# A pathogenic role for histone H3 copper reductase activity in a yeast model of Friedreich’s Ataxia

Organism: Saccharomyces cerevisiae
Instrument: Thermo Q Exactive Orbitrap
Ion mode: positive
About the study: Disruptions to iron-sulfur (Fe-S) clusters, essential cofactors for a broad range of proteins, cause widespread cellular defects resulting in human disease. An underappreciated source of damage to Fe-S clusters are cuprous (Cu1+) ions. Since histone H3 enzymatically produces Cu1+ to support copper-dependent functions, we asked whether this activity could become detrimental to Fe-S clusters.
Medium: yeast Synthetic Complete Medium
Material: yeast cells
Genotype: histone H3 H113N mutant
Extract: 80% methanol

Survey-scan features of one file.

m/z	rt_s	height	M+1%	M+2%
339.1042	166	1.6e5	-	-
228.2686	166	1.4e5	-	-
237.1234	166	1.3e5	-	-
318.2022	166	1.2e5	-	-
359.2287	166	1.1e5	-	-
127.0867	166	9.0e4	-	-
209.1132	166	5.8e4	-	-
174.0551	169	1.0e6	11	-
368.2291	169	5.7e5	-	-
239.1754	169	5.3e5	15	-
281.1607	169	4.3e5	-	-
163.0425	169	2.8e5	-	-
300.1916	169	2.4e5	-	-
440.2417	169	2.4e5	-	-
247.1664	169	7.8e4	-	-
111.0921	169	6.9e4	-	-
136.0217	169	6.8e4	-	-
352.1863	169	6.6e4	-	-
320.2945	169	5.6e4	-	-
190.0980	172	6.7e5	-	-
299.0807	172	5.2e5	14	-
187.1079	172	3.9e5	-	-
423.2604	172	3.2e5	24	-
427.2549	172	2.3e5	-	-
162.1129	172	2.1e5	-	-
252.1229	172	2.0e5	-	-
163.0577	172	1.6e5	-	-
263.0960	172	1.4e5	-	-
259.1651	172	1.1e5	-	-
234.0983	172	9.9e4	-	-
130.0323	172	9.6e4	-	-
274.1647	172	7.6e4	-	-
152.1070	172	7.3e4	-	-
183.0418	172	4.8e4	-	-
326.2073	175	1.3e6	16	-
190.0503	175	7.8e5	12	-
148.0902	175	4.1e5	-	-
463.1969	175	3.6e5	25	-
394.1642	175	2.9e5	-	-
253.1061	175	2.7e5	-	-
237.1344	175	2.3e5	-	-
376.1865	175	1.5e5	-	-
257.0920	175	1.2e5	-	-
359.1301	175	1.1e5	-	-
345.2130	175	1.0e5	-	-
416.1515	175	9.8e4	-	-
426.2263	175	7.4e4	-	-
376.3419	175	5.4e4	-	-
148.0226	178	6.4e5	-	-
148.0363	178	5.8e5	-	-
309.1655	178	4.0e5	-	-
147.9935	178	3.7e5	-	-
153.0659	178	3.7e5	-	-
330.2021	178	3.6e5	-	-
148.0598	178	3.2e5	-	-
180.0881	178	2.7e5	-	-
162.0351	178	2.2e5	-	-
230.2477	178	1.5e5	-	-
229.1179	178	1.5e5	-	-
148.0687	178	1.4e5	-	-
534.2054	178	1.3e5	-	-
121.0692	178	1.1e5	-	-
252.0658	178	1.1e5	-	-
222.0977	178	1.1e5	-	-
106.0866	178	1.0e5	-	-
170.0573	178	9.4e4	-	-
414.2263	178	8.2e4	-	-
227.1219	178	8.1e4	-	-
167.0737	178	8.0e4	-	-
311.2330	178	4.7e4	-	-
286.1033	181	1.1e6	12	-
365.1376	181	9.4e5	14	-
193.1084	181	8.2e5	-	-
154.0611	181	4.7e5	-	-
202.1804	181	3.5e5	-	-
188.0921	181	3.1e5	-	-
305.0855	181	2.8e5	-	-
235.0747	181	2.4e5	-	-
134.0602	181	2.3e5	-	-
301.2233	181	2.2e5	-	-
148.0343	181	2.0e5	-	-
281.1496	181	2.0e5	-	-
511.2512	181	1.6e5	-	-
323.1273	181	1.3e5	-	-
329.1276	181	1.3e5	-	-
279.1009	181	1.3e5	-	-
199.1080	181	1.2e5	-	-
387.1194	181	1.1e5	-	-
259.1911	181	8.3e4	-	-
181.1083	181	7.8e4	-	-
312.1208	181	5.3e4	-	-
131.0163	184	7.9e5	-	-
113.0713	184	4.7e5	-	-
144.9823	184	4.1e5	-	-
259.0746	184	3.1e5	-	-
102.0377	184	3.0e5	-	-
181.0528	184	2.7e5	-	-
146.9805	184	2.1e5	-	-
162.0513	184	1.9e5	-	-
214.1188	184	1.9e5	-	-
162.0640	184	1.5e5	-	-
321.0595	184	1.4e5	-	-
386.1667	184	1.3e5	-	-
220.1085	184	1.1e5	-	-
383.2286	184	1.1e5	-	-
400.1984	184	1.1e5	-	-
299.0695	184	7.7e4	-	-
501.2298	184	7.4e4	-	-
320.1272	184	7.3e4	-	-
133.0803	184	7.0e4	-	-
270.1449	184	6.8e4	-	-
217.1129	184	4.9e4	-	-
150.0550	187	1.4e6	10	-
152.0706	187	6.9e5	-	-
148.0242	187	6.2e5	-	-
148.0372	187	6.1e5	-	-
149.0423	187	5.0e5	-	-
147.9959	187	4.0e5	-	-
148.0181	187	3.5e5	-	-
191.1042	187	3.3e5	-	-
149.0397	187	2.9e5	-	-
148.0661	187	2.7e5	-	-
234.1335	187	2.4e5	-	-
148.0506	187	2.1e5	-	-
110.0716	187	2.0e5	-	-
116.0532	187	2.0e5	-	-
189.0698	187	1.7e5	-	-
148.0562	187	1.6e5	-	-
149.1002	187	1.4e5	-	-
319.0645	187	1.1e5	-	-
164.0918	187	9.6e4	-	-
90.0919	187	9.3e4	-	-
85.0112	187	8.9e4	-	-
452.2389	187	7.8e4	-	-
409.2445	187	7.7e4	-	-
322.1971	190	5.3e5	15	-
115.0869	190	5.1e5	-	-
190.1419	190	3.1e5	-	-
336.1761	190	3.1e5	-	-
267.1340	190	3.1e5	-	-
167.0816	190	2.9e5	-	-
251.1139	190	2.2e5	-	-
267.1448	190	2.1e5	-	-
162.0654	190	1.9e5	-	-
377.1456	190	1.9e5	-	-
515.2460	190	1.8e5	-	-
149.0823	190	1.7e5	-	-
151.0615	190	1.3e5	-	-
159.0847	190	1.1e5	-	-
461.2540	190	9.7e4	-	-
458.1337	190	9.5e4	-	-
392.1844	190	6.1e4	-	-
190.1760	193	8.8e5	-	-
163.0580	193	1.6e5	-	-
162.0027	193	1.5e5	-	-
186.0761	193	1.5e5	-	-
117.0549	193	1.4e5	-	-
418.1638	193	1.4e5	-	-
250.1287	193	9.9e4	-	-
529.2257	193	7.5e4	-	-
193.0647	193	6.0e4	-	-
88.0763	196	8.2e5	-	-
463.2659	196	4.6e5	29	-
392.2390	196	3.1e5	-	-
121.0399	196	2.2e5	-	-
481.2402	196	1.1e5	-	-
138.0429	196	9.1e4	-	-
229.1937	196	8.5e4	-	-
535.1887	196	5.8e4	-	-
158.0813	199	1.2e6	-	-
277.1758	199	6.6e5	-	-
418.2546	199	6.3e5	25	-
312.1300	199	3.1e5	17	-
413.2394	199	2.8e5	-	-
366.2134	199	2.7e5	-	-
356.1563	199	2.4e5	-	-
334.1970	199	1.7e5	-	-
395.0220	199	8.2e4	-	-
287.1170	199	7.9e4	-	-
422.2495	202	8.7e5	16	-
444.2370	202	5.8e5	18	-
250.0510	202	5.5e5	-	-
485.2353	202	4.9e5	-	-
311.1170	202	4.1e5	-	-
454.2659	202	3.6e5	31	-
291.0488	202	3.3e5	-	-
489.2554	202	3.0e5	-	-
453.1876	202	2.3e5	-	-
272.0877	202	1.7e5	-	-
235.1653	202	1.5e5	-	-
494.1861	202	1.5e5	-	-
350.1824	202	1.3e5	-	-
276.1343	202	1.3e5	-	-
452.2598	202	1.3e5	-	-
255.1315	202	1.2e5	-	-
196.0636	202	1.2e5	-	-
471.2469	202	1.0e5	-	-
112.0760	202	9.7e4	-	-
273.2172	202	9.5e4	-	-
382.1998	202	9.3e4	-	-
387.2234	202	9.3e4	-	-
253.0502	202	9.0e4	-	-
187.1444	202	8.1e4	-	-
242.0998	205	1.4e6	-	-
190.0393	205	1.2e6	9	-
190.1145	205	9.0e5	-	-
275.0749	205	8.8e5	12	-
316.1866	205	7.0e5	16	-
113.0349	205	5.9e5	-	-
479.1918	205	5.3e5	18	-
228.0631	205	4.9e5	-	-
509.1991	205	4.8e5	-	-
290.1709	205	4.7e5	-	-
510.1939	205	4.6e5	22	-
520.1898	205	4.5e5	-	-
430.2215	205	4.0e5	-	-
401.1886	205	3.6e5	-	-
471.2197	205	3.4e5	47	-
360.2127	205	3.4e5	-	-
300.1552	205	2.9e5	-	-
468.1987	205	2.9e5	-	-
340.1977	205	2.6e5	-	-
513.2196	205	2.6e5	-	-
498.2055	205	2.5e5	-	-
357.2129	205	2.3e5	-	-
294.1461	205	2.3e5	-	-
431.1999	205	2.3e5	-	-
442.1931	205	2.1e5	-	-
531.1811	205	2.0e5	-	-
469.1956	205	2.0e5	-	-
280.0904	205	1.9e5	-	-
464.1755	205	1.8e5	-	-
279.0950	205	1.8e5	-	-
254.0901	205	1.7e5	-	-
475.2395	205	1.6e5	-	-
357.1590	205	1.5e5	-	-
505.1790	205	1.5e5	-	-
321.1653	205	1.5e5	-	-
320.1604	205	1.5e5	-	-
309.1654	205	1.3e5	-	-
177.0662	205	1.3e5	-	-
221.0958	205	1.3e5	-	-
490.1826	205	1.2e5	-	-
457.2039	205	1.2e5	-	-
427.1934	205	1.1e5	-	-
144.1216	205	9.0e4	-	-
85.0654	205	8.6e4	-	-
227.1024	205	7.9e4	-	-
144.0561	205	7.5e4	-	-
246.1340	205	6.1e4	-	-
293.1706	208	1.3e6	-	-
190.1165	208	1.2e6	-	-
190.1786	208	1.0e6	10	-
408.2340	208	9.1e5	15	-
441.2089	208	5.1e5	21	-
343.1975	208	4.4e5	-	-
190.0900	208	3.3e5	-	-
440.2508	208	3.1e5	-	-
190.0842	208	2.7e5	-	-
102.0918	208	2.7e5	-	-
240.1341	208	1.8e5	-	-
248.1605	208	1.7e5	-	-
216.1037	208	1.4e5	-	-
144.1478	208	6.5e4	-	-
365.1918	208	6.0e4	-	-
113.0713	211	1.3e6	-	-
446.2131	211	7.8e5	-	-
447.2075	211	7.7e5	23	-
191.1041	211	5.4e5	-	-
207.1341	211	5.1e5	-	-
400.2106	211	4.0e5	-	-
162.0550	211	3.8e5	-	-
445.2287	211	3.6e5	-	-
84.0814	211	3.1e5	-	-
318.3001	211	2.8e5	-	-
364.2076	211	2.4e5	-	-
257.1272	211	1.4e5	-	-
320.1815	211	1.3e5	-	-
220.0788	211	1.1e5	-	-
360.1763	211	9.0e4	-	-
207.1593	211	8.8e4	-	-
314.1040	211	8.7e4	-	-
194.0482	211	8.1e4	-	-
369.2131	211	7.3e4	-	-
126.0916	211	7.2e4	-	-
129.0742	211	7.2e4	-	-
256.1655	211	7.0e4	-	-
195.0880	211	5.6e4	-	-
190.1004	214	1.3e6	-	-
190.1763	214	1.0e6	10	-
190.0366	214	1.0e6	-	-
190.1332	214	9.6e5	-	-
164.0919	214	3.4e5	-	-
221.1494	214	2.8e5	-	-
190.0933	214	2.7e5	-	-
154.0976	214	2.3e5	-	-
521.2463	214	2.3e5	-	-
370.2082	214	1.8e5	-	-
253.1183	214	1.4e5	-	-
304.1864	214	1.4e5	-	-
373.2080	214	1.3e5	-	-
144.0831	214	1.2e5	-	-
322.1068	214	1.1e5	-	-
251.1061	214	8.6e4	-	-
276.1958	214	8.3e4	-	-
267.1076	214	8.1e4	-	-
412.2075	214	6.8e4	-	-
259.1051	214	6.8e4	-	-
286.1760	217	9.2e5	17	-
160.0969	217	9.0e5	9	-
404.2390	217	4.7e5	-	-
314.0915	217	2.5e5	-	-
181.1083	217	2.4e5	-	-
270.1578	217	2.4e5	-	-
526.2619	217	2.3e5	-	-
480.2483	217	2.2e5	-	-
525.2665	217	1.7e5	-	-
257.1019	217	1.2e5	-	-
395.3564	217	6.0e4	-	-
210.1338	220	1.4e6	8	-
223.0172	220	1.2e6	-	-
213.1235	220	5.4e5	-	-
514.2140	220	3.6e5	-	-
136.1033	220	3.4e5	-	-
205.0070	220	3.1e5	-	-
257.1593	220	1.5e5	-	-
110.0717	220	1.4e5	-	-
291.1426	220	1.4e5	-	-
283.1759	220	1.4e5	-	-
283.1387	220	1.4e5	-	-
136.0742	220	1.3e5	-	-
423.2347	220	9.2e4	-	-
150.1126	223	1.3e6	-	-
515.2093	223	8.0e5	25	-
111.0557	223	8.0e5	-	-
224.0917	223	7.4e5	-	-
259.1118	223	7.2e5	-	-
272.1988	223	6.8e5	38	-
392.1676	223	6.8e5	-	-
136.0803	223	6.4e5	-	-
136.0192	223	5.3e5	-	-
247.1112	223	3.2e5	-	-
263.1601	223	2.2e5	-	-
74.0608	223	2.2e5	-	-
222.0792	223	2.1e5	-	-
119.0355	223	1.4e5	-	-
215.1741	223	1.0e5	-	-
259.1289	223	9.0e4	-	-
347.1495	225	8.5e5	-	-
262.2013	225	4.9e5	-	-
355.1859	225	3.3e5	-	-
225.1290	225	2.4e5	-	-
70.0652	225	1.9e5	-	-
393.1619	225	1.7e5	-	-
380.1497	225	1.5e5	-	-
259.0926	225	1.5e5	-	-
477.2192	225	1.3e5	-	-
280.1291	225	1.3e5	-	-
216.1367	225	1.3e5	-	-
248.1495	225	8.0e4	-	-
426.2262	225	7.3e4	-	-
314.1465	225	6.5e4	-	-
223.1078	229	1.2e6	12	-
136.0440	229	6.7e5	-	-
136.0204	229	6.6e5	-	-
241.1295	229	6.1e5	-	-
136.1047	229	5.8e5	-	-
172.0969	229	3.3e5	-	-
220.0304	229	2.8e5	-	-
114.0666	229	2.6e5	-	-
309.1304	229	2.2e5	-	-
136.0542	229	2.1e5	-	-
136.0520	229	2.1e5	-	-
113.0601	229	1.9e5	-	-
399.2236	229	1.8e5	-	-
286.1214	229	1.4e5	-	-
215.1032	229	1.4e5	-	-
433.1688	229	1.2e5	-	-
449.2502	229	1.0e5	-	-
434.2491	229	1.0e5	-	-
159.1130	229	1.0e5	-	-
283.0674	229	9.6e4	-	-
282.9962	229	9.6e4	-	-
414.2344	229	9.4e4	-	-
433.2107	229	9.3e4	-	-
282.1424	229	9.1e4	-	-
220.0967	229	8.7e4	-	-
192.0656	229	8.1e4	-	-
218.1025	229	7.6e4	-	-
313.1952	229	7.0e4	-	-
259.1911	231	9.6e5	34	-
128.0708	231	9.4e5	-	-
266.1989	231	7.5e5	32	-
136.0571	231	4.8e5	-	-
220.1290	231	3.3e5	-	-
194.1025	231	3.3e5	-	-
388.1475	231	3.1e5	-	-
220.1092	231	3.1e5	-	-
265.1911	231	2.4e5	-	-
438.2449	231	2.3e5	-	-
